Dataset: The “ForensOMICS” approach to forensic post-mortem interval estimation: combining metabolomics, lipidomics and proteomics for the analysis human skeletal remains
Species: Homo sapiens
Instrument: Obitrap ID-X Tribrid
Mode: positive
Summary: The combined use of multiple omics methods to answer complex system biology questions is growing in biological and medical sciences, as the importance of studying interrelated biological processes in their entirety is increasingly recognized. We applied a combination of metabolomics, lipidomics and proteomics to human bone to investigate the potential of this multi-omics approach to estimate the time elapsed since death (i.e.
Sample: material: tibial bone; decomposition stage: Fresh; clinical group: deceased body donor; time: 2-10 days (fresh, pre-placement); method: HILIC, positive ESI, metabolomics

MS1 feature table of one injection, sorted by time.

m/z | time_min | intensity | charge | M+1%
569.0679 | 3.45 | 7.3e4 | - | -
384.2237 | 3.45 | 7.2e4 | - | -
468.3886 | 3.45 | 7.2e4 | - | -
663.4529 | 3.45 | 7.0e4 | - | -
508.4560 | 3.45 | 7.0e4 | - | -
921.6887 | 3.45 | 7.0e4 | - | -
464.4301 | 3.45 | 7.0e4 | - | -
373.2079 | 3.45 | 6.9e4 | - | -
822.5715 | 3.45 | 6.6e4 | - | -
672.4083 | 3.45 | 6.6e4 | - | -
815.0755 | 3.45 | 6.5e4 | - | -
713.0078 | 3.45 | 6.3e4 | - | -
144.1014 | 3.45 | 6.2e4 | - | -
480.4250 | 3.45 | 6.1e4 | - | -
130.1617 | 3.45 | 6.0e4 | - | -
735.0203 | 3.45 | 6.0e4 | - | -
609.3854 | 3.45 | 5.8e4 | - | -
760.4606 | 3.45 | 5.6e4 | - | -
784.4883 | 3.45 | 5.5e4 | - | -
469.8616 | 3.45 | 5.5e4 | - | -
804.4870 | 3.45 | 5.4e4 | - | -
716.4352 | 3.45 | 5.4e4 | - | -
340.1860 | 3.45 | 5.3e4 | - | -
668.9816 | 3.45 | 5.2e4 | - | -
152.1178 | 3.45 | 4.9e4 | - | -
533.8410 | 3.45 | 4.9e4 | - | -
167.0810 | 3.46 | 7.7e4 | - | -
350.1318 | 3.46 | 5.0e4 | - | -
789.6108 | 3.46 | 4.8e4 | - | -
210.0843 | 3.47 | 3.2e5 | - | -
248.0910 | 3.47 | 1.3e5 | - | -
247.1070 | 3.47 | 7.0e4 | - | -
171.0759 | 3.47 | 6.2e4 | - | -
655.8791 | 3.47 | 5.6e4 | - | -
130.0494 | 3.48 | 2.2e5 | - | -
303.0733 | 3.48 | 7.2e4 | - | -
114.0545 | 3.48 | 6.2e4 | - | -
153.0629 | 3.48 | 5.3e4 | - | -
229.0983 | 3.49 | 1.1e5 | - | -
251.0803 | 3.49 | 6.7e4 | - | -
309.0813 | 3.49 | 5.3e4 | - | -
121.0392 | 3.49 | 5.0e4 | - | -
102.0546 | 3.50 | 2.4e5 | - | -
302.1338 | 3.50 | 2.2e5 | - | -
324.1157 | 3.50 | 1.5e5 | - | -
477.3091 | 3.50 | 8.1e4 | - | -
254.1492 | 3.50 | 6.8e4 | - | -
246.9766 | 3.50 | 5.6e4 | - | -
486.2338 | 3.50 | 5.4e4 | - | -
282.1440 | 3.51 | 1.9e5 | 1 | 18
321.1525 | 3.51 | 1.1e5 | - | -
227.1020 | 3.51 | 9.2e4 | - | -
528.3129 | 3.51 | 7.4e4 | - | -
278.1126 | 3.51 | 6.7e4 | - | -
311.1341 | 3.51 | 5.7e4 | - | -
129.0654 | 3.52 | 1.3e5 | - | -
116.1178 | 3.53 | 1.7e5 | - | -
436.3989 | 3.53 | 5.2e4 | - | -
199.1071 | 3.53 | 5.2e4 | - | -
276.1698 | 3.54 | 9.7e4 | - | -
273.1550 | 3.54 | 8.8e4 | - | -
452.3213 | 3.55 | 8.1e4 | - | -
256.1285 | 3.56 | 2.9e5 | 1 | 11
215.1384 | 3.56 | 2.2e5 | - | -
295.1369 | 3.56 | 2.2e5 | - | -
111.0913 | 3.56 | 8.5e4 | - | -
383.2650 | 3.56 | 7.3e4 | - | -
640.7369 | 3.56 | 5.7e4 | - | -
610.3700 | 3.56 | 5.4e4 | - | -
386.2389 | 3.56 | 5.2e4 | - | -
888.1083 | 3.56 | 5.0e4 | - | -
562.8435 | 3.56 | 4.9e4 | - | -
138.0909 | 3.57 | 3.0e5 | - | -
584.3550 | 3.57 | 1.1e5 | 2 | 62
606.3681 | 3.57 | 1.0e5 | 2 | 43
540.3293 | 3.57 | 9.1e4 | 2 | 51
314.1702 | 3.57 | 7.1e4 | - | -
179.9696 | 3.57 | 7.1e4 | - | -
612.4258 | 3.57 | 4.9e4 | - | -
116.1066 | 3.58 | 1.7e5 | - | -
562.3417 | 3.59 | 1.1e5 | - | -
665.9192 | 3.59 | 1.0e5 | - | -
173.4613 | 3.59 | 1.0e5 | - | -
518.3158 | 3.59 | 7.5e4 | - | -
556.4402 | 3.59 | 6.7e4 | - | -
877.6628 | 3.59 | 6.4e4 | - | -
596.7110 | 3.59 | 5.9e4 | - | -
685.5637 | 3.59 | 5.8e4 | - | -
641.5374 | 3.59 | 5.4e4 | - | -
965.7149 | 3.59 | 5.3e4 | - | -
187.0571 | 3.60 | 1.6e5 | - | -
215.1020 | 3.60 | 7.6e4 | - | -
237.0839 | 3.62 | 1.2e5 | - | -
251.0995 | 3.63 | 1.4e5 | - | -
527.8431 | 3.63 | 8.2e4 | - | -
511.8221 | 3.63 | 7.9e4 | - | -
229.1176 | 3.63 | 6.1e4 | - | -
480.2056 | 3.63 | 5.0e4 | - | -
524.3706 | 3.64 | 1.6e5 | 1 | 27
226.0679 | 3.64 | 1.2e5 | - | -
357.2239 | 3.64 | 7.1e4 | - | -
577.3653 | 3.64 | 7.0e4 | - | -
281.1236 | 3.64 | 7.0e4 | - | -
571.8531 | 3.64 | 6.5e4 | - | -
214.0680 | 3.64 | 5.5e4 | - | -
321.1524 | 3.65 | 2.3e5 | - | -
437.2351 | 3.65 | 1.8e5 | - | -
481.2610 | 3.65 | 1.3e5 | - | -
300.1545 | 3.65 | 1.3e5 | - | -
299.1705 | 3.65 | 1.3e5 | - | -
525.2870 | 3.65 | 8.3e4 | - | -
409.1831 | 3.65 | 7.7e4 | - | -
254.1111 | 3.65 | 7.6e4 | - | -
202.9618 | 3.65 | 7.4e4 | - | -
395.1532 | 3.65 | 7.1e4 | - | -
236.1002 | 3.65 | 6.6e4 | - | -
708.4605 | 3.65 | 6.5e4 | - | -
281.1598 | 3.65 | 5.7e4 | - | -
694.4410 | 3.65 | 5.1e4 | 2 | 42
188.1276 | 3.65 | 5.0e4 | - | -
173.4601 | 3.66 | 2.2e5 | - | -
290.1103 | 3.66 | 1.5e5 | - | -
219.9883 | 3.66 | 1.3e5 | - | -
365.1571 | 3.66 | 7.9e4 | - | -
686.4476 | 3.66 | 6.8e4 | 2 | 99
268.1281 | 3.66 | 6.7e4 | - | -
237.9988 | 3.66 | 6.6e4 | - | -
738.4675 | 3.66 | 6.0e4 | 2 | 55
191.9935 | 3.66 | 5.7e4 | - | -
184.9850 | 3.66 | 5.7e4 | - | -
997.6982 | 3.66 | 5.3e4 | - | -
399.3075 | 3.66 | 5.2e4 | - | -
176.9826 | 3.66 | 4.9e4 | - | -
628.4045 | 3.66 | 4.8e4 | - | -
215.1384 | 3.67 | 1.6e5 | - | -
475.3246 | 3.67 | 1.0e5 | 1 | 36
393.2094 | 3.68 | 2.0e5 | 1 | 18
349.1827 | 3.68 | 1.9e5 | 1 | 16
305.1562 | 3.68 | 1.7e5 | 1 | 23
322.1366 | 3.68 | 1.4e5 | - | -
167.0786 | 3.68 | 1.4e5 | - | -
261.1301 | 3.68 | 1.4e5 | - | -
217.1042 | 3.68 | 1.2e5 | - | -
177.9666 | 3.68 | 1.0e5 | - | -
307.1369 | 3.68 | 9.5e4 | - | -
266.1105 | 3.68 | 8.7e4 | - | -
642.4222 | 3.68 | 8.2e4 | 2 | 49
399.1403 | 3.68 | 7.5e4 | - | -
497.2351 | 3.68 | 6.6e4 | - | -
443.3361 | 3.68 | 6.3e4 | - | -
708.9628 | 3.68 | 6.2e4 | - | -
664.4349 | 3.68 | 6.1e4 | 2 | 63
262.1155 | 3.68 | 5.7e4 | - | -
225.1227 | 3.68 | 5.6e4 | - | -
569.3127 | 3.68 | 5.6e4 | - | -
752.4866 | 3.68 | 4.9e4 | 2 | 87
573.8485 | 3.69 | 2.8e5 | 1 | 16
480.3440 | 3.69 | 1.4e5 | 1 | 32
484.2756 | 3.69 | 5.6e4 | - | -
541.2607 | 3.69 | 5.6e4 | - | -
217.1540 | 3.70 | 1.2e5 | - | -
122.0709 | 3.70 | 6.4e4 | - | -
116.0702 | 3.71 | 3.1e5 | - | -
206.1745 | 3.71 | 1.0e5 | - | -
172.1076 | 3.71 | 5.6e4 | - | -
453.2090 | 3.72 | 7.6e4 | - | -
252.0948 | 3.73 | 1.1e5 | - | -
244.1285 | 3.73 | 9.7e4 | - | -
308.1209 | 3.73 | 6.7e4 | - | -
628.8828 | 3.73 | 6.5e4 | - | -
363.1628 | 3.73 | 5.0e4 | - | -
141.0654 | 3.74 | 2.7e5 | - | -
114.1022 | 3.74 | 1.7e5 | - | -
522.3542 | 3.74 | 1.7e5 | 1 | 33
205.9615 | 3.74 | 6.7e4 | - | -
115.0750 | 3.74 | 6.4e4 | - | -
175.1200 | 3.74 | 5.8e4 | - | -
222.1482 | 3.74 | 4.9e4 | - | -
286.1390 | 3.74 | 4.8e4 | - | -
650.3944 | 3.75 | 1.1e5 | 2 | 66
135.0913 | 3.76 | 1.1e5 | - | -
628.3815 | 3.76 | 7.9e4 | - | -
672.4081 | 3.77 | 8.9e4 | 2 | 62
169.1330 | 3.77 | 8.6e4 | - | -
694.4206 | 3.77 | 7.3e4 | 2 | 56
105.0695 | 3.77 | 5.4e4 | - | -
716.4344 | 3.78 | 7.8e4 | - | -
385.2078 | 3.79 | 5.0e4 | - | -
483.3757 | 3.81 | 1.6e5 | - | -
369.2494 | 3.81 | 1.6e5 | 1 | 20
480.4248 | 3.81 | 5.6e4 | - | -
569.0679 | 3.81 | 5.1e4 | - | -
166.0970 | 3.83 | 2.6e5 | - | -
920.6849 | 3.83 | 9.3e4 | - | -
186.1231 | 3.83 | 8.8e4 | - | -
735.0210 | 3.83 | 5.0e4 | - | -
836.5863 | 3.84 | 1.0e5 | - | -
538.3433 | 3.84 | 8.0e4 | - | -
612.4252 | 3.84 | 7.2e4 | - | -
527.9031 | 3.86 | 3.2e5 | - | -
608.3836 | 3.86 | 2.2e5 | - | -
860.6643 | 3.86 | 2.1e5 | - | -
948.7165 | 3.86 | 2.0e5 | - | -
709.4433 | 3.86 | 1.7e5 | - | -
599.3782 | 3.86 | 1.7e5 | - | -
646.4673 | 3.86 | 1.6e5 | - | -
215.1747 | 3.86 | 1.6e5 | - | -
728.5864 | 3.86 | 1.5e5 | - | -
727.0235 | 3.86 | 1.5e5 | - | -
327.2005 | 3.86 | 1.4e5 | - | -
394.3519 | 3.86 | 1.2e5 | - | -
616.9579 | 3.86 | 1.0e5 | - | -
533.3393 | 3.86 | 9.7e4 | 2 | 49
993.7463 | 3.86 | 9.6e4 | 1 | 39
740.4619 | 3.86 | 9.0e4 | - | -
760.4604 | 3.86 | 7.9e4 | - | -
644.4070 | 3.86 | 6.8e4 | - | -
468.3886 | 3.86 | 6.7e4 | - | -
627.4349 | 3.86 | 6.6e4 | - | -
469.8616 | 3.86 | 5.8e4 | - | -
315.2633 | 3.86 | 5.7e4 | - | -
144.1014 | 3.86 | 5.7e4 | - | -
713.0081 | 3.86 | 5.6e4 | - | -
123.0912 | 3.86 | 5.6e4 | - | -
328.2321 | 3.86 | 5.5e4 | - | -
345.2307 | 3.86 | 5.5e4 | - | -
833.6367 | 3.86 | 5.4e4 | - | -
373.1716 | 3.86 | 5.2e4 | - | -
666.1296 | 3.86 | 5.2e4 | - | -
738.4460 | 3.86 | 5.1e4 | 2 | 99
550.3855 | 3.86 | 5.0e4 | - | -
653.4125 | 3.86 | 5.0e4 | - | -
579.9264 | 3.87 | 3.5e5 | - | -
113.1069 | 3.87 | 2.6e5 | - | -
690.4930 | 3.87 | 1.9e5 | - | -
173.4607 | 3.87 | 1.9e5 | - | -
145.1330 | 3.87 | 1.6e5 | - | -
592.4181 | 3.87 | 1.4e5 | - | -
506.2595 | 3.87 | 1.3e5 | 1 | 42
602.4412 | 3.87 | 1.3e5 | - | -
523.3341 | 3.87 | 1.2e5 | - | -
536.4019 | 3.87 | 8.7e4 | - | -
570.4561 | 3.87 | 8.3e4 | - | -
534.3866 | 3.87 | 8.1e4 | - | -
923.6354 | 3.87 | 7.7e4 | - | -
565.3590 | 3.87 | 7.1e4 | - | -
524.7071 | 3.87 | 6.9e4 | - | -
377.3258 | 3.87 | 6.8e4 | - | -
539.7169 | 3.87 | 6.8e4 | - | -
848.5124 | 3.87 | 4.9e4 | - | -
642.1106 | 3.89 | 5.6e4 | - | -
651.1197 | 3.89 | 5.5e4 | - | -
392.1902 | 3.90 | 3.6e5 | 1 | 16
491.3731 | 3.90 | 2.3e5 | - | -
370.2082 | 3.90 | 2.2e5 | - | -
125.1069 | 3.90 | 2.1e5 | - | -
563.4016 | 3.90 | 2.0e5 | - | -
577.3651 | 3.90 | 1.5e5 | - | -
709.9452 | 3.90 | 1.4e5 | - | -
508.6588 | 3.90 | 1.3e5 | - | -
621.7685 | 3.90 | 1.3e5 | - | -
554.0578 | 3.90 | 1.3e5 | - | -
880.1112 | 3.90 | 1.2e5 | - | -
493.9839 | 3.90 | 1.2e5 | - | -
244.1284 | 3.90 | 1.2e5 | - | -
843.5804 | 3.90 | 1.1e5 | - | -
593.0868 | 3.90 | 1.0e5 | - | -
401.2616 | 3.90 | 9.8e4 | - | -
596.7107 | 3.90 | 9.2e4 | - | -
467.3003 | 3.90 | 8.3e4 | - | -
334.2214 | 3.90 | 7.9e4 | - | -
270.1440 | 3.90 | 7.9e4 | - | -
157.0967 | 3.90 | 7.5e4 | - | -
612.7590 | 3.90 | 7.1e4 | - | -
888.1081 | 3.90 | 6.8e4 | - | -
822.5712 | 3.90 | 6.4e4 | - | -
866.0960 | 3.90 | 6.3e4 | - | -
697.4382 | 3.90 | 5.9e4 | - | -
757.0335 | 3.90 | 5.6e4 | - | -
666.4206 | 3.90 | 5.5e4 | - | -
924.6387 | 3.90 | 5.4e4 | - | -
464.6329 | 3.90 | 5.4e4 | - | -
804.4876 | 3.90 | 5.3e4 | - | -
343.1970 | 3.90 | 5.3e4 | - | -
222.1594 | 3.90 | 5.0e4 | - | -
209.0914 | 3.91 | 1.1e5 | - | -
229.1176 | 3.91 | 8.3e4 | - | -
309.1526 | 3.91 | 7.6e4 | - | -
201.1228 | 3.91 | 5.9e4 | - | -
185.0915 | 3.91 | 5.5e4 | - | -
627.0999 | 3.91 | 5.0e4 | - | -
444.2446 | 3.92 | 7.0e4 | - | -
343.1371 | 3.92 | 5.4e4 | - | -
248.0999 | 3.92 | 5.0e4 | - | -
112.0614 | 3.92 | 4.8e4 | - | -
172.1075 | 3.93 | 3.2e5 | - | -
183.0758 | 3.93 | 1.4e5 | - | -
244.1536 | 3.93 | 8.5e4 | - | -
437.2352 | 3.93 | 6.5e4 | - | -
611.0517 | 3.93 | 5.2e4 | - | -
356.1921 | 3.93 | 5.2e4 | - | -
174.0868 | 3.94 | 3.7e5 | - | -
146.1171 | 3.94 | 2.9e5 | - | -
200.1024 | 3.94 | 1.5e5 | - | -
457.2400 | 3.94 | 1.0e5 | - | -
155.0811 | 3.94 | 7.3e4 | - | -
182.0919 | 3.94 | 7.0e4 | - | -
242.1129 | 3.94 | 6.0e4 | - | -
298.1389 | 3.95 | 8.4e4 | - | -
296.1211 | 3.95 | 8.3e4 | - | -
361.1089 | 3.95 | 6.6e4 | - | -
418.1694 | 3.95 | 6.1e4 | - | -
238.0582 | 3.95 | 6.0e4 | - | -
411.2232 | 3.95 | 5.2e4 | - | -
337.1475 | 3.95 | 4.8e4 | - | -
327.1655 | 3.96 | 3.7e5 | 1 | 16
113.0706 | 3.96 | 2.2e5 | - | -
251.0995 | 3.96 | 1.9e5 | - | -
344.1923 | 3.96 | 1.5e5 | - | -
396.2236 | 3.96 | 1.3e5 | - | -
378.1764 | 3.96 | 1.0e5 | - | -
418.2057 | 3.96 | 9.2e4 | - | -
191.9710 | 3.96 | 8.8e4 | - | -
256.1285 | 3.96 | 7.3e4 | - | -
320.1209 | 3.96 | 7.2e4 | - | -
481.2610 | 3.96 | 4.9e4 | - | -
185.1391 | 3.97 | 2.6e5 | - | -
140.0524 | 3.97 | 1.3e5 | - | -
201.1592 | 3.97 | 1.1e5 | - | -
353.1813 | 3.97 | 9.2e4 | - | -
300.1909 | 3.97 | 8.5e4 | - | -
307.1389 | 3.97 | 8.4e4 | - | -
365.1430 | 3.97 | 7.5e4 | - | -
121.0392 | 3.97 | 7.0e4 | - | -
141.0654 | 3.97 | 6.7e4 | - | -
341.1814 | 3.97 | 5.5e4 | - | -
420.4041 | 3.97 | 5.0e4 | - | -
181.0578 | 3.98 | 2.2e5 | - | -
198.1231 | 3.98 | 6.4e4 | - | -
228.1336 | 3.99 | 1.5e5 | - | -
250.1155 | 3.99 | 1.2e5 | - | -
436.2160 | 3.99 | 9.2e4 | - | -
509.2865 | 3.99 | 5.4e4 | - | -
266.1104 | 3.99 | 3.2e5 | 1 | 10
226.1180 | 3.99 | 1.9e5 | - | -
280.1261 | 3.99 | 6.3e4 | - | -
203.0397 | 3.99 | 5.6e4 | - | -
131.0810 | 4.01 | 1.3e5 | - | -
295.1368 | 4.01 | 7.6e4 | - | -
199.1071 | 4.01 | 6.3e4 | - | -
550.9191 | 4.01 | 6.2e4 | - | -
382.2083 | 4.01 | 5.6e4 | - | -
546.3514 | 4.01 | 5.6e4 | - | -
226.0679 | 4.01 | 5.4e4 | - | -
103.0992 | 4.03 | 1.8e5 | - | -
764.5467 | 4.03 | 8.5e4 | 1 | 55
101.0591 | 4.06 | 2.3e5 | - | -
118.0858 | 4.07 | 2.1e5 | - | -
282.1188 | 4.07 | 5.4e4 | - | -
158.0243 | 4.08 | 2.0e5 | - | -
141.1130 | 4.09 | 7.7e4 | - | -
555.3123 | 4.10 | 1.1e5 | 1 | 32
596.5087 | 4.10 | 1.1e5 | - | -
624.9560 | 4.10 | 6.6e4 | - | -
580.9284 | 4.10 | 4.9e4 | - | -
153.0631 | 4.11 | 3.0e5 | - | -
114.0546 | 4.11 | 2.7e5 | - | -
160.6798 | 4.11 | 2.7e5 | - | -
159.5385 | 4.11 | 2.7e5 | - | -
143.0809 | 4.11 | 1.6e5 | - | -
533.7164 | 4.11 | 1.4e5 | - | -
578.4123 | 4.11 | 1.1e5 | - | -
508.6591 | 4.11 | 1.1e5 | 3 | 61
822.5547 | 4.11 | 9.4e4 | - | -
479.3086 | 4.11 | 8.6e4 | 3 | 77
651.4542 | 4.11 | 8.1e4 | - | -
793.0620 | 4.11 | 6.2e4 | - | -
544.3365 | 4.11 | 5.9e4 | - | -
609.3856 | 4.11 | 5.7e4 | - | -
274.1390 | 4.11 | 4.9e4 | - | -
173.4604 | 4.12 | 3.6e5 | - | -
616.4568 | 4.12 | 3.3e5 | - | -
537.6751 | 4.12 | 2.8e5 | - | -
687.4305 | 4.12 | 2.4e5 | 2 | 90
522.9999 | 4.12 | 2.0e5 | 3 | 76
643.9065 | 4.12 | 2.0e5 | 2 | 45
772.6125 | 4.12 | 1.7e5 | - | -
753.9712 | 4.12 | 1.5e5 | - | -
775.9839 | 4.12 | 1.5e5 | - | -
552.6848 | 4.12 | 1.5e5 | - | -
599.8799 | 4.12 | 1.5e5 | - | -
568.3990 | 4.12 | 1.5e5 | - | -
526.4300 | 4.12 | 1.4e5 | - | -
638.9714 | 4.12 | 1.3e5 | - | -
524.7071 | 4.12 | 1.2e5 | - | -
865.5934 | 4.12 | 1.1e5 | - | -
533.8408 | 4.12 | 1.1e5 | - | -
467.3001 | 4.12 | 1.1e5 | - | -
389.2572 | 4.12 | 1.0e5 | - | -
797.9967 | 4.12 | 1.0e5 | - | -
